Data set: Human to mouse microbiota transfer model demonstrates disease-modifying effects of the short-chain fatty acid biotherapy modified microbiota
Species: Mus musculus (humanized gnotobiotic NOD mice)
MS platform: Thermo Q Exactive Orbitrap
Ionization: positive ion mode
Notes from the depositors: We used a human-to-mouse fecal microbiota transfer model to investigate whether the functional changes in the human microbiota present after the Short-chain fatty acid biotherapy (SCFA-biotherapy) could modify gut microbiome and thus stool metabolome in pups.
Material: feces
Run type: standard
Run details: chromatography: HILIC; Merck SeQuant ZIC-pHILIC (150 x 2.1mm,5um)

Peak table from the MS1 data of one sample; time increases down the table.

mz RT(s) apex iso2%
157.0976 96 9.5e4 -
230.1029 96 7.5e4 -
216.1238 96 7.4e4 -
103.0867 98 2.4e5 -
103.0868 103 1.6e5 -
103.0868 113 2.2e5 -
130.9668 122 1.4e5 -
100.1119 123 1.7e5 -
340.1801 123 9.6e4 -
340.2039 123 9.1e4 -
453.3971 125 7.7e4 -
340.2942 128 9.4e4 -
103.0868 135 2.5e5 -
340.1930 138 9.5e4 -
340.0427 138 7.3e4 -
340.3168 148 9.4e4 -
100.1119 149 1.5e5 -
100.1119 156 1.5e5 -
103.0867 162 1.8e5 -
100.1118 163 1.5e5 -
340.3158 163 9.3e4 -
100.1117 167 1.5e5 -
140.0822 170 4.0e5 -
137.0823 170 2.6e5 -
122.0715 170 2.6e5 -
101.0711 170 2.6e5 -
110.0714 170 2.1e5 -
128.0821 170 1.9e5 -
117.0661 170 1.8e5 -
124.0872 170 1.7e5 -
126.0664 170 1.7e5 -
154.0978 170 1.6e5 -
152.0821 170 1.5e5 -
136.0873 170 1.5e5 -
138.0665 170 1.4e5 -
156.0771 170 1.4e5 -
125.0824 170 1.3e5 -
100.0394 170 1.3e5 -
115.0868 170 1.2e5 -
176.0931 170 1.1e5 -
164.0934 170 1.0e5 -
142.0978 170 8.1e4 -
100.1120 182 1.5e5 -
103.0867 183 2.8e5 -
340.2042 184 8.1e4 -
340.1920 187 1.3e5 -
628.1958 188 2.1e5 -
850.2520 188 1.3e5 -
704.2122 188 1.0e5 -
702.2132 189 1.7e5 -
924.2717 189 1.3e5 77
703.2149 189 1.3e5 -
851.2520 189 1.2e5 -
852.2509 189 1.2e5 -
610.1856 190 1.9e5 -
536.1665 191 4.1e5 -
776.2323 191 1.7e5 67
538.1675 192 1.6e5 -
998.2894 192 7.7e4 -
612.1827 192 7.6e4 -
554.1768 193 3.5e5 41
466.1441 193 1.6e5 -
447.3473 193 1.0e5 -
611.1854 193 9.8e4 -
429.0895 194 1.5e5 -
504.3220 194 1.1e5 -
390.3373 195 1.2e5 -
460.2946 196 1.1e5 -
629.1959 196 1.1e5 -
350.3430 196 1.0e5 -
537.1682 197 3.5e5 -
420.3332 197 2.1e5 -
419.3160 197 1.5e5 -
453.2781 197 1.2e5 -
227.1392 197 8.5e4 -
98.0714 198 1.7e5 -
409.1377 198 1.3e5 -
174.0406 198 1.0e5 -
167.0558 199 2.6e5 -
232.0761 199 1.3e5 -
413.2667 199 8.4e4 -
420.2588 199 7.4e4 -
373.0996 200 2.8e5 -
371.3163 200 7.9e4 -
190.0720 201 3.2e5 -
484.2546 201 2.0e5 -
546.4024 201 1.2e5 -
301.0592 201 1.1e5 -
590.4274 201 9.5e4 -
356.0708 201 9.4e4 -
315.1595 202 3.3e5 -
378.3584 202 2.4e5 -
340.3497 202 2.0e5 -
425.2161 202 1.1e5 -
377.2298 202 9.9e4 -
173.1330 202 8.2e4 -
149.0451 203 2.8e5 -
250.0867 203 2.7e5 -
297.2785 203 1.5e5 -
366.3735 203 1.2e5 -
